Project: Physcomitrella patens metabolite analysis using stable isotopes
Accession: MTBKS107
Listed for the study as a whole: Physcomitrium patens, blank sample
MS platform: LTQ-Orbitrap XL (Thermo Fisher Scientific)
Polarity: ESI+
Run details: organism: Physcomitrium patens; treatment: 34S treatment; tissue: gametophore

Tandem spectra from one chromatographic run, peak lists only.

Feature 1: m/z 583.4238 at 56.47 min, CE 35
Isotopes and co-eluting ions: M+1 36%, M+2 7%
{221.255, 12}
{261.312, 10}
{299.161, 9}
{359.387, 10}
{369.291, 9}
{375.372, 13}
{377.385, 12}
{385.294, 12}
{391.395, 10}
{405.347, 9}
{415.398, 12}
{425.230, 13}
{429.318, 11}
{443.335, 9}
{465.353, 10}
{477.349, 9}
{483.403, 15}
{491.320, 55}
{507.512, 13}
{525.409, 11}
{541.358, 13}
{565.350, 100}

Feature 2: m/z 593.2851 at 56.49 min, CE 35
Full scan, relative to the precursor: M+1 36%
{461.308, 1}
{462.375, 1}
{474.426, 2}
{516.289, 1}
{533.449, 21}
{534.342, 100}
{535.368, 14}
{548.381, 2}
{562.351, 2}
{565.345, 3}
{566.317, 4}
{576.306, 3}

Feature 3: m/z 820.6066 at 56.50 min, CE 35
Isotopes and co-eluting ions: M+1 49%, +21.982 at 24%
{337.380, 53}
{361.322, 6}
{489.409, 3}
{495.314, 9}
{499.385, 7}
{501.453, 3}
{535.231, 3}
{549.432, 5}
{557.311, 4}
{609.221, 3}
{623.477, 19}
{641.513, 100}
{649.338, 3}
{753.828, 3}
{757.007, 3}
{771.005, 4}
{785.384, 16}
{788.199, 3}
{789.194, 5}
{801.236, 3}
{802.821, 13}
{803.534, 6}

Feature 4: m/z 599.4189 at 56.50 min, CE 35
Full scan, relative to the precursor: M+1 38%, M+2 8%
{197.187, 2}
{209.248, 2}
{221.208, 14}
{233.185, 2}
{247.207, 2}
{287.267, 2}
{299.222, 2}
{311.336, 3}
{364.276, 3}
{365.378, 2}
{373.221, 2}
{377.312, 4}
{391.309, 5}
{401.332, 3}
{415.360, 4}
{419.395, 2}
{441.399, 7}
{493.257, 4}
{507.412, 100}
{525.326, 2}
{563.368, 10}
{581.357, 34}

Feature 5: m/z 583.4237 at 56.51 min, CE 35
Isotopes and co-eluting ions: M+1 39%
{209.259, 9}
{221.259, 11}
{261.207, 12}
{311.183, 10}
{359.304, 9}
{365.352, 13}
{375.365, 12}
{377.283, 14}
{385.236, 10}
{405.372, 11}
{415.307, 19}
{429.165, 9}
{430.354, 9}
{443.270, 10}
{477.361, 8}
{489.278, 9}
{491.379, 46}
{525.351, 10}
{541.463, 11}
{547.568, 11}
{564.742, 12}
{565.469, 100}

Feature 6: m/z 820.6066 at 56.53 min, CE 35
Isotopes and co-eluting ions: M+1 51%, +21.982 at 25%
{337.328, 64}
{359.408, 5}
{361.317, 6}
{477.347, 5}
{495.451, 9}
{499.327, 10}
{529.413, 4}
{549.429, 20}
{561.560, 5}
{567.498, 4}
{613.357, 4}
{623.662, 27}
{640.791, 12}
{641.405, 100}
{753.539, 7}
{767.426, 4}
{770.998, 8}
{771.618, 4}
{785.430, 20}
{789.335, 10}
{801.618, 4}
{802.810, 15}

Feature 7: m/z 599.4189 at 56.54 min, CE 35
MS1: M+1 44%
{203.219, 3}
{209.149, 3}
{221.149, 16}
{277.271, 2}
{287.359, 2}
{299.197, 3}
{315.393, 2}
{364.375, 4}
{371.352, 2}
{373.318, 3}
{375.322, 2}
{377.172, 4}
{391.461, 4}
{401.341, 3}
{415.440, 6}
{419.400, 2}
{441.364, 9}
{493.344, 5}
{507.389, 100}
{545.449, 2}
{563.396, 11}
{581.362, 37}

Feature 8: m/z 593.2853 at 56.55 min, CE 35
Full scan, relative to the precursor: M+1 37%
{460.276, 1}
{461.355, 2}
{462.307, 2}
{473.357, 1}
{474.343, 2}
{493.409, 1}
{533.368, 78}
{534.316, 100}
{535.297, 18}
{547.247, 1}
{548.279, 2}
{561.316, 1}
{562.303, 2}
{565.255, 4}
{566.372, 3}
{575.314, 2}
{576.338, 3}

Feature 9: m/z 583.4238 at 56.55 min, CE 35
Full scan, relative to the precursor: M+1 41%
{221.169, 9}
{261.093, 9}
{311.331, 9}
{319.321, 7}
{365.326, 13}
{375.334, 10}
{377.216, 11}
{385.295, 11}
{391.344, 14}
{397.356, 7}
{415.311, 26}
{425.234, 11}
{429.321, 11}
{431.431, 7}
{443.466, 8}
{483.310, 11}
{491.379, 44}
{507.426, 13}
{525.307, 14}
{541.401, 13}
{547.400, 9}
{565.454, 100}

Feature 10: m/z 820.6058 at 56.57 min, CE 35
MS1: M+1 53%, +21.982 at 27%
{287.211, 2}
{337.281, 54}
{339.211, 2}
{361.311, 5}
{499.285, 3}
{529.422, 1}
{549.425, 3}
{623.500, 15}
{640.855, 10}
{641.461, 100}
{767.297, 1}
{785.236, 13}
{801.462, 1}
{802.836, 3}

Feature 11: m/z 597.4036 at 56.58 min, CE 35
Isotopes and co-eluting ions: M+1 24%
{203.211, 4}
{207.257, 3}
{221.137, 18}
{247.279, 3}
{287.355, 3}
{299.248, 4}
{355.322, 2}
{364.255, 5}
{377.277, 6}
{391.335, 6}
{401.324, 3}
{415.407, 4}
{427.284, 2}
{441.315, 9}
{489.424, 3}
{493.460, 6}
{506.867, 8}
{507.469, 100}
{525.371, 2}
{545.439, 3}
{563.505, 12}
{581.411, 46}

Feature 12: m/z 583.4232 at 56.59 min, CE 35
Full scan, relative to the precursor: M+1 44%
{209.188, 14}
{221.215, 16}
{275.338, 13}
{364.211, 11}
{365.403, 12}
{375.227, 13}
{377.267, 16}
{385.328, 11}
{391.313, 24}
{397.303, 11}
{405.375, 11}
{415.301, 27}
{429.339, 11}
{430.435, 11}
{431.332, 10}
{443.353, 13}
{465.322, 10}
{483.437, 15}
{491.378, 35}
{507.483, 12}
{541.446, 14}
{565.373, 100}

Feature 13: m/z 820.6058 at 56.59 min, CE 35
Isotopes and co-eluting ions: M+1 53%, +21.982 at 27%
{337.236, 51}
{338.347, 24}
{360.673, 12}
{413.355, 7}
{495.573, 23}
{499.240, 9}
{511.051, 9}
{549.404, 23}
{553.407, 8}
{575.177, 8}
{623.696, 8}
{624.501, 19}
{641.724, 45}
{642.614, 100}
{707.583, 8}
{736.601, 8}
{744.381, 17}
{761.593, 12}
{771.430, 12}
{772.441, 7}
{785.737, 25}
{803.575, 33}

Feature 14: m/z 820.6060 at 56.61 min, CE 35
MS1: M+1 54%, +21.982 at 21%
{287.303, 2}
{337.265, 47}
{339.363, 1}
{359.220, 1}
{361.359, 5}
{499.254, 3}
{549.447, 2}
{557.463, 1}
{623.396, 15}
{641.522, 100}
{767.561, 1}
{784.824, 2}
{785.452, 8}
{803.233, 3}

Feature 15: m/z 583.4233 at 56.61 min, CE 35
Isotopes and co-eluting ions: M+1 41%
{209.137, 8}
{221.214, 10}
{261.279, 10}
{275.321, 8}
{311.273, 10}
{359.340, 8}
{365.377, 14}
{375.311, 12}
{377.299, 17}
{385.285, 12}
{391.387, 14}
{397.336, 9}
{415.360, 27}
{429.317, 8}
{431.384, 9}
{443.406, 10}
{465.448, 12}
{483.393, 12}
{491.315, 33}
{525.370, 13}
{541.363, 13}
{565.363, 100}

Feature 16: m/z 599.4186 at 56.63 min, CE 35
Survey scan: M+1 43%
{203.138, 3}
{207.188, 3}
{209.221, 5}
{221.117, 18}
{247.077, 3}
{261.112, 3}
{299.318, 4}
{359.177, 2}
{364.308, 4}
{365.373, 3}
{373.335, 3}
{377.331, 5}
{391.314, 5}
{401.402, 3}
{415.364, 5}
{441.372, 10}
{489.343, 2}
{493.272, 5}
{507.338, 100}
{545.334, 2}
{563.375, 14}
{581.371, 46}

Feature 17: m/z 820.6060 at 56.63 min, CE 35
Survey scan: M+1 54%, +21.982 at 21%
{287.361, 9}
{337.277, 20}
{338.272, 49}
{340.063, 7}
{495.309, 7}
{549.206, 22}
{606.636, 8}
{608.548, 7}
{624.307, 21}
{641.636, 50}
{642.522, 100}
{693.356, 8}
{739.653, 6}
{758.028, 12}
{761.756, 7}
{771.598, 8}
{772.656, 11}
{777.786, 7}
{785.997, 19}
{790.856, 8}
{802.990, 7}
{803.917, 7}

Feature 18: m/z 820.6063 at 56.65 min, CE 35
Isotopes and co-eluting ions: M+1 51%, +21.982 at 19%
{337.273, 49}
{339.337, 2}
{361.353, 5}
{499.334, 4}
{529.373, 1}
{549.592, 2}
{623.548, 14}
{641.437, 100}
{767.310, 1}
{785.297, 10}
{802.966, 3}

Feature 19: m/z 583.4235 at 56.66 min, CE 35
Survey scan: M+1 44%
{197.129, 10}
{221.079, 13}
{261.166, 12}
{275.227, 10}
{299.305, 9}
{311.266, 9}
{365.350, 10}
{375.219, 9}
{377.373, 14}
{385.357, 16}
{391.352, 14}
{397.306, 11}
{405.291, 14}
{415.334, 29}
{429.297, 10}
{465.496, 9}
{483.377, 12}
{491.392, 39}
{507.508, 12}
{525.333, 14}
{541.507, 12}
{565.331, 100}

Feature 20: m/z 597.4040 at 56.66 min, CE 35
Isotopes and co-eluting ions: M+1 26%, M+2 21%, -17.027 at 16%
{203.117, 2}
{207.061, 4}
{209.247, 3}
{221.166, 19}
{235.223, 3}
{247.265, 2}
{287.285, 3}
{299.178, 3}
{364.260, 5}
{373.391, 3}
{377.370, 5}
{391.359, 6}
{415.336, 5}
{441.387, 10}
{489.384, 4}
{493.271, 5}
{506.797, 8}
{507.421, 100}
{525.400, 3}
{545.461, 3}
{563.377, 15}
{581.330, 46}

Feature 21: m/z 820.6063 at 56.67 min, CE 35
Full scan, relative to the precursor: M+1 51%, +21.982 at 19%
{336.354, 10}
{337.292, 71}
{338.405, 50}
{339.266, 10}
{372.282, 8}
{405.384, 9}
{406.260, 13}
{485.676, 10}
{495.394, 42}
{496.296, 16}
{498.217, 10}
{507.211, 7}
{549.455, 22}
{624.372, 45}
{641.363, 18}
{642.611, 100}
{743.805, 14}
{761.372, 14}
{785.626, 10}
{790.636, 16}
{791.810, 12}
{803.688, 20}

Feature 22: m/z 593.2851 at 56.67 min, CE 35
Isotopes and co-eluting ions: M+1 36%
{460.344, 1}
{461.423, 1}
{473.332, 2}
{515.327, 1}
{533.320, 100}
{534.370, 32}
{547.286, 2}
{561.317, 2}
{564.352, 1}
{565.319, 3}
{575.362, 2}

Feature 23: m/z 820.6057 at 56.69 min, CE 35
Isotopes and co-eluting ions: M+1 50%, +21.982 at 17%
{287.300, 2}
{337.324, 51}
{361.256, 4}
{499.271, 2}
{503.316, 1}
{529.540, 1}
{549.511, 3}
{623.451, 15}
{641.439, 100}
{767.385, 1}
{785.276, 10}
{802.507, 1}
{803.284, 3}

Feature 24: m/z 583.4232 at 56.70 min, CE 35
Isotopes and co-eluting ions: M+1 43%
{209.167, 9}
{221.071, 15}
{275.200, 10}
{311.306, 9}
{359.366, 9}
{365.319, 9}
{375.364, 10}
{377.426, 10}
{385.281, 14}
{391.360, 11}
{397.306, 11}
{415.300, 21}
{425.363, 9}
{430.418, 12}
{443.388, 12}
{483.439, 11}
{490.900, 10}
{491.533, 25}
{507.521, 10}
{525.400, 16}
{541.424, 9}
{565.366, 100}

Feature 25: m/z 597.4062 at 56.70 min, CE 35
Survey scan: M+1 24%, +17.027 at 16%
{209.213, 3}
{221.224, 18}
{235.188, 4}
{247.205, 3}
{287.197, 3}
{299.298, 4}
{341.304, 2}
{364.295, 4}
{365.404, 2}
{373.216, 2}
{377.309, 5}
{390.453, 3}
{391.294, 4}
{401.387, 2}
{415.420, 3}
{419.333, 2}
{441.363, 8}
{493.265, 4}
{507.377, 100}
{525.355, 2}
{563.442, 13}
{581.343, 40}

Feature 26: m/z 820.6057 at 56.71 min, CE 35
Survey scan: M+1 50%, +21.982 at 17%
{337.334, 21}
{450.368, 8}
{495.282, 32}
{496.352, 12}
{498.743, 10}
{516.543, 13}
{548.562, 14}
{624.153, 17}
{641.388, 44}
{642.381, 100}
{644.973, 9}
{655.469, 6}
{693.308, 14}
{695.483, 7}
{718.130, 8}
{729.402, 6}
{763.431, 8}
{771.580, 7}
{775.730, 8}
{786.208, 19}
{789.676, 15}
{803.400, 16}

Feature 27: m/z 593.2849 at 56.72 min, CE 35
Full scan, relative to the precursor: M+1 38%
{460.467, 1}
{461.385, 2}
{473.343, 1}
{515.158, 1}
{533.352, 100}
{534.319, 30}
{547.303, 1}
{561.236, 2}
{564.213, 1}
{565.312, 3}
{566.440, 1}
{575.308, 3}

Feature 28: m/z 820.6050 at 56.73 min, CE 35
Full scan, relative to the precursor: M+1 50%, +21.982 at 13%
{287.185, 2}
{337.316, 49}
{339.219, 2}
{361.413, 4}
{499.379, 2}
{531.482, 1}
{549.529, 3}
{623.464, 16}
{641.431, 100}
{785.282, 10}
{802.688, 2}
{803.305, 3}

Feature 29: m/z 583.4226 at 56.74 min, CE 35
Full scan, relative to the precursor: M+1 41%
{209.193, 12}
{221.243, 11}
{223.264, 9}
{235.279, 9}
{261.259, 15}
{275.289, 9}
{299.132, 11}
{311.284, 11}
{365.399, 13}
{375.428, 15}
{377.273, 14}
{385.308, 15}
{391.382, 16}
{397.327, 10}
{415.436, 24}
{429.413, 12}
{465.445, 9}
{491.435, 35}
{507.509, 15}
{525.485, 14}
{541.527, 13}
{565.439, 100}

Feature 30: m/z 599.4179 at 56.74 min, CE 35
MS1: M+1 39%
{203.191, 2}
{209.220, 4}
{221.248, 13}
{235.246, 2}
{247.265, 3}
{299.255, 3}
{311.261, 2}
{364.286, 4}
{365.279, 2}
{373.375, 3}
{377.446, 3}
{390.426, 2}
{391.409, 4}
{401.324, 2}
{415.386, 5}
{441.312, 8}
{493.274, 5}
{507.371, 100}
{525.421, 3}
{545.368, 2}
{563.496, 11}
{581.351, 34}
